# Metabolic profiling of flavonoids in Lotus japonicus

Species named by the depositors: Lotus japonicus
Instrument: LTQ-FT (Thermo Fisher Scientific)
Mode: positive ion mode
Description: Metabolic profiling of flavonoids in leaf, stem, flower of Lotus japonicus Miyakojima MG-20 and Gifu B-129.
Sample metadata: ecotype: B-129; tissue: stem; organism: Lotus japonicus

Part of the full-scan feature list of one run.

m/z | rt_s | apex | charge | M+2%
203.719 | 1885 | 3.3e4 | - | -
1091.250 | 1885 | 2.5e4 | 1 | -
805.148 | 1885 | 2.1e4 | 2 | -
1153.163 | 1885 | 1.8e4 | 1 | 50
1145.170 | 1886 | 2.5e4 | 1 | 30
1113.189 | 1886 | 1.5e4 | 1 | -
565.103 | 1886 | 1.3e4 | - | -
556.617 | 1886 | 1.0e4 | 2 | -
633.292 | 1886 | 9.8e3 | - | -
611.193 | 1886 | 9.0e3 | - | -
870.179 | 1887 | 2.0e4 | 1 | -
819.985 | 1887 | 1.2e4 | - | -
303.050 | 1887 | 9.8e3 | - | -
306.080 | 1888 | 3.2e4 | 2 | -
235.180 | 1888 | 2.8e4 | - | -
773.213 | 1888 | 2.6e4 | 1 | -
309.998 | 1888 | 2.2e4 | - | -
204.055 | 1888 | 1.1e4 | - | -
1175.756 | 1888 | 9.2e3 | - | -
271.188 | 1889 | 2.6e4 | - | -
1283.227 | 1889 | 2.0e4 | 1 | 59
817.988 | 1889 | 1.8e4 | - | -
621.649 | 1889 | 1.7e4 | 2 | -
935.210 | 1889 | 1.6e4 | 2 | -
672.133 | 1889 | 1.3e4 | - | -
475.217 | 1889 | 1.3e4 | - | -
649.116 | 1889 | 1.3e4 | - | -
204.054 | 1889 | 1.1e4 | - | -
921.166 | 1889 | 8.3e3 | - | -
1275.232 | 1890 | 1.9e4 | 1 | -
449.101 | 1890 | 1.7e4 | 1 | -
674.130 | 1890 | 1.5e4 | 1 | 49
870.681 | 1890 | 1.2e4 | 2 | -
1219.432 | 1890 | 1.0e4 | 1 | -
622.150 | 1890 | 8.6e3 | - | -
204.057 | 1891 | 1.3e4 | - | -
630.134 | 1892 | 2.0e4 | 2 | -
633.128 | 1892 | 1.7e4 | 1 | -
316.572 | 1892 | 9.6e3 | 2 | -
433.113 | 1893 | 1.0e4 | - | -
